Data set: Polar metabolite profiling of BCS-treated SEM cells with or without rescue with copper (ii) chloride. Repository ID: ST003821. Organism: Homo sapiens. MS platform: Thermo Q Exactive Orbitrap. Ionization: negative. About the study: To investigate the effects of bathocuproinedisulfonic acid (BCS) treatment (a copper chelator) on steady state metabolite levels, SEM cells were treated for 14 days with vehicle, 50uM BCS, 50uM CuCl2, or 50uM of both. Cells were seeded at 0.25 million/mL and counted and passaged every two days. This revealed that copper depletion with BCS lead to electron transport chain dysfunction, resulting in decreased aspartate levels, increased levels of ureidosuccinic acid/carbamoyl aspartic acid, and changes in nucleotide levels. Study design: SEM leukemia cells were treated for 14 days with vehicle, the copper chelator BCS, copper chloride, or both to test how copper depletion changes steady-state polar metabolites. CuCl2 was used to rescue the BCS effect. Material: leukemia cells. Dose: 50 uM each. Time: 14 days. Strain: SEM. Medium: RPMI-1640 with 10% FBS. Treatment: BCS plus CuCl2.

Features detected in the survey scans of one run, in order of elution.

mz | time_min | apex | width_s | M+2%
400.948 | 6.88 | 1.5e5 | 25 | -
152.985 | 6.88 | 1.2e5 | 13 | -
233.015 | 6.90 | 4.2e5 | 24 | -
363.017 | 6.91 | 6.7e5 | 40 | -
123.009 | 6.91 | 5.8e5 | 66 | -
275.028 | 6.91 | 4.8e5 | 21 | -
568.983 | 6.91 | 2.9e5 | 40 | -
196.040 | 6.91 | 2.6e5 | 39 | -
188.026 | 6.91 | 2.1e5 | 15 | -
440.970 | 6.91 | 2.1e5 | 32 | -
199.022 | 6.91 | 2.0e5 | 25 | -
762.971 | 6.91 | 1.9e5 | 7 | -
185.155 | 6.91 | 1.8e5 | 27 | -
518.946 | 6.91 | 1.6e5 | 12 | -
241.217 | 6.91 | 1.4e5 | 12 | -
362.974 | 6.93 | 6.7e5 | 31 | -
115.040 | 6.93 | 4.9e5 | 111 | -
396.039 | 6.93 | 3.0e5 | 36 | -
122.001 | 6.93 | 2.8e5 | 30 | -
715.014 | 6.93 | 2.4e5 | 16 | -
90.750 | 6.93 | 2.0e5 | 36 | -
156.001 | 6.93 | 2.0e5 | 15 | -
199.018 | 6.93 | 2.0e5 | 25 | -
159.015 | 6.93 | 1.9e5 | 19 | -
112.985 | 6.93 | 1.8e5 | 33 | -
311.995 | 6.93 | 1.5e5 | 22 | -
577.042 | 6.95 | 1.1e5 | 9 | -
111.009 | 6.96 | 2.1e6 | 18 | -
80.779 | 6.96 | 3.1e5 | 27 | -
293.024 | 6.96 | 2.7e5 | 18 | -
143.071 | 6.96 | 2.7e5 | 62 | -
242.176 | 6.96 | 2.6e5 | 7 | -
385.979 | 6.96 | 1.8e5 | 31 | -
185.118 | 6.96 | 1.6e5 | 6 | -
188.035 | 6.96 | 1.6e5 | 25 | -
130.992 | 6.96 | 1.4e5 | 6 | -
169.087 | 6.96 | 1.3e5 | 7 | -
288.033 | 6.97 | 2.3e5 | 18 | -
187.022 | 6.98 | 1.6e6 | 40 | -
126.986 | 6.98 | 1.3e6 | 49 | -
143.108 | 6.98 | 1.2e6 | 76 | -
80.780 | 6.98 | 1.1e6 | 30 | -
748.981 | 6.98 | 1.0e6 | 16 | -
115.076 | 6.98 | 9.8e5 | 30 | -
261.010 | 6.98 | 8.9e5 | 29 | -
201.026 | 6.98 | 5.2e5 | 16 | -
204.012 | 6.98 | 3.3e5 | 24 | -
220.007 | 6.98 | 2.7e5 | 28 | -
249.010 | 6.98 | 2.3e5 | 19 | -
154.963 | 6.98 | 1.1e5 | 6 | -
384.975 | 7.00 | 1.1e6 | 29 | -
248.002 | 7.00 | 2.1e5 | 29 | -
319.003 | 7.00 | 1.2e6 | 40 | -
527.024 | 7.00 | 4.1e5 | 6 | -
362.810 | 7.00 | 2.9e5 | 22 | -
770.963 | 7.00 | 2.8e5 | 18 | -
394.755 | 7.00 | 2.0e5 | 26 | -
244.007 | 7.00 | 1.5e5 | 6 | -
462.919 | 7.00 | 1.3e5 | 18 | -
141.017 | 7.00 | 1.2e5 | 7 | -
444.982 | 7.00 | 1.1e5 | 6 | -
173.001 | 7.03 | 3.5e5 | 9 | -
492.035 | 7.03 | 2.0e5 | 4 | -
153.946 | 7.03 | 1.6e5 | 24 | -
269.248 | 7.03 | 1.2e5 | 7 | -
511.030 | 7.05 | 1.2e6 | 6 | -
363.032 | 7.05 | 2.1e5 | 9 | -
539.008 | 7.05 | 1.7e6 | 11 | -
392.008 | 7.05 | 1.3e6 | 7 | -
247.063 | 7.05 | 6.6e5 | 6 | -
750.980 | 7.05 | 6.3e5 | 7 | -
555.021 | 7.05 | 6.1e5 | 6 | -
291.053 | 7.05 | 6.1e5 | 6 | -
434.128 | 7.05 | 5.6e5 | 9 | -
301.038 | 7.05 | 5.0e5 | 6 | -
105.019 | 7.05 | 4.8e5 | 13 | -
386.973 | 7.05 | 4.6e5 | 9 | -
217.083 | 7.05 | 3.4e5 | 7 | -
637.074 | 7.05 | 2.8e5 | 5 | -
378.988 | 7.05 | 2.5e5 | 8 | -
493.018 | 7.05 | 2.4e5 | 6 | -
135.971 | 7.05 | 2.2e5 | 18 | -
251.004 | 7.05 | 2.1e5 | 10 | -
259.130 | 7.05 | 2.0e5 | 12 | -
81.001 | 7.05 | 2.0e5 | 6 | -
246.067 | 7.05 | 1.5e5 | 4 | -
447.089 | 7.05 | 1.1e5 | 4 | -
328.014 | 7.07 | 1.3e5 | 9 | -
121.029 | 7.08 | 1.4e6 | 74 | -
117.019 | 7.08 | 1.4e6 | 12 | -
201.040 | 7.08 | 9.2e5 | 10 | -
83.014 | 7.08 | 6.6e5 | 10 | -
122.007 | 7.08 | 6.3e5 | 9 | -
357.520 | 7.08 | 6.2e5 | 7 | -
752.977 | 7.08 | 6.1e5 | 9 | -
91.249 | 7.08 | 5.3e5 | 7 | -
161.046 | 7.08 | 5.2e5 | 10 | -
85.029 | 7.08 | 5.1e5 | 15 | -
120.038 | 7.08 | 3.6e5 | 7 | -
347.043 | 7.08 | 3.5e5 | 6 | -
116.035 | 7.08 | 3.3e5 | 13 | -
229.959 | 7.08 | 3.3e5 | 10 | -
291.008 | 7.08 | 3.3e5 | 4 | -
303.072 | 7.08 | 3.1e5 | 6 | -
193.035 | 7.08 | 3.1e5 | 6 | -
131.035 | 7.08 | 3.0e5 | 12 | -
154.996 | 7.08 | 3.0e5 | 12 | -
108.003 | 7.08 | 2.7e5 | 7 | -
239.020 | 7.08 | 2.1e5 | 16 | -
230.037 | 7.08 | 2.0e5 | 10 | -
312.024 | 7.08 | 1.8e5 | 4 | -
340.991 | 7.08 | 1.7e5 | 8 | -
576.080 | 7.08 | 1.7e5 | 7 | -
274.059 | 7.08 | 1.7e5 | 12 | -
593.037 | 7.08 | 1.6e5 | 4 | -
302.057 | 7.08 | 1.6e5 | 6 | -
627.021 | 7.08 | 1.5e5 | 6 | -
305.033 | 7.08 | 1.3e5 | 6 | -
329.052 | 7.10 | 1.5e6 | 10 | -
525.008 | 7.10 | 9.9e5 | 6 | 73
368.983 | 7.10 | 4.2e5 | 7 | -
273.061 | 7.10 | 3.6e5 | 9 | -
318.054 | 7.10 | 2.3e5 | 9 | -
393.011 | 7.10 | 2.3e5 | 6 | -
306.027 | 7.10 | 2.0e5 | 6 | -
361.631 | 7.10 | 1.7e5 | 6 | -
333.046 | 7.10 | 1.7e5 | 6 | -
490.905 | 7.10 | 1.6e5 | 7 | -
557.022 | 7.10 | 1.4e5 | 6 | -
255.014 | 7.10 | 1.3e5 | 9 | -
541.008 | 7.10 | 1.3e5 | 6 | -
101.024 | 7.10 | 2.0e6 | 10 | -
605.036 | 7.10 | 2.0e6 | 6 | 100
293.051 | 7.10 | 1.8e6 | 9 | -
217.035 | 7.10 | 1.2e6 | 9 | -
163.025 | 7.10 | 1.2e6 | 12 | -
231.051 | 7.10 | 1.1e6 | 16 | -
231.032 | 7.10 | 1.1e6 | 6 | -
277.056 | 7.10 | 9.6e5 | 9 | -
291.036 | 7.10 | 9.3e5 | 7 | -
153.067 | 7.10 | 8.7e5 | 9 | -
287.041 | 7.10 | 8.6e5 | 19 | 77
158.014 | 7.10 | 8.5e5 | 6 | -
303.053 | 7.10 | 8.3e5 | 5 | -
275.057 | 7.10 | 7.9e5 | 7 | -
288.975 | 7.10 | 7.0e5 | 6 | -
319.048 | 7.10 | 6.6e5 | 6 | -
317.032 | 7.10 | 6.5e5 | 5 | -
247.027 | 7.10 | 6.4e5 | 7 | -
189.041 | 7.10 | 6.4e5 | 9 | -
377.072 | 7.10 | 6.0e5 | 10 | -
292.011 | 7.10 | 5.7e5 | 7 | -
142.015 | 7.10 | 5.6e5 | 9 | -
389.073 | 7.10 | 5.1e5 | 9 | -
243.051 | 7.10 | 5.0e5 | 4 | -
171.030 | 7.10 | 5.0e5 | 15 | -
257.011 | 7.10 | 4.8e5 | 6 | -
213.040 | 7.10 | 4.8e5 | 21 | -
165.067 | 7.10 | 4.4e5 | 9 | -
207.051 | 7.10 | 4.4e5 | 16 | -
174.041 | 7.10 | 4.3e5 | 9 | -
177.040 | 7.10 | 4.1e5 | 12 | -
297.025 | 7.10 | 3.7e5 | 6 | -
329.033 | 7.10 | 3.7e5 | 7 | -
152.035 | 7.10 | 3.4e5 | 10 | -
273.073 | 7.10 | 3.3e5 | 7 | -
397.059 | 7.10 | 3.2e5 | 4 | -
114.020 | 7.10 | 3.2e5 | 9 | -
109.066 | 7.10 | 3.1e5 | 7 | -
313.057 | 7.10 | 3.1e5 | 9 | -
333.027 | 7.10 | 2.8e5 | 6 | -
248.021 | 7.10 | 2.7e5 | 9 | -
371.062 | 7.10 | 2.7e5 | 25 | -
361.078 | 7.10 | 2.7e5 | 7 | -
595.975 | 7.10 | 2.7e5 | 8 | -
373.078 | 7.10 | 2.3e5 | 13 | -
134.049 | 7.10 | 2.3e5 | 6 | -
198.041 | 7.10 | 2.3e5 | 7 | -
269.030 | 7.10 | 2.2e5 | 15 | -
453.008 | 7.10 | 2.1e5 | 6 | -
333.083 | 7.10 | 2.1e5 | 19 | -
401.073 | 7.10 | 2.1e5 | 10 | -
237.062 | 7.10 | 2.1e5 | 15 | -
376.984 | 7.10 | 1.9e5 | 6 | -
325.038 | 7.10 | 1.8e5 | 4 | -
369.046 | 7.10 | 1.8e5 | 12 | -
397.042 | 7.10 | 1.8e5 | 9 | -
368.399 | 7.10 | 1.7e5 | 6 | -
338.975 | 7.10 | 1.5e5 | 6 | -
458.980 | 7.10 | 1.5e5 | 10 | -
349.078 | 7.10 | 1.4e5 | 16 | -
345.028 | 7.10 | 1.1e5 | 7 | -
364.944 | 7.12 | 1.1e6 | 9 | -
364.930 | 7.12 | 3.2e5 | 9 | -
347.062 | 7.12 | 2.3e5 | 9 | -
452.041 | 7.12 | 1.2e5 | 7 | -
229.035 | 7.13 | 2.0e6 | 9 | -
317.052 | 7.13 | 1.8e6 | 9 | -
275.040 | 7.13 | 1.7e6 | 8 | -
169.051 | 7.13 | 1.6e6 | 9 | -
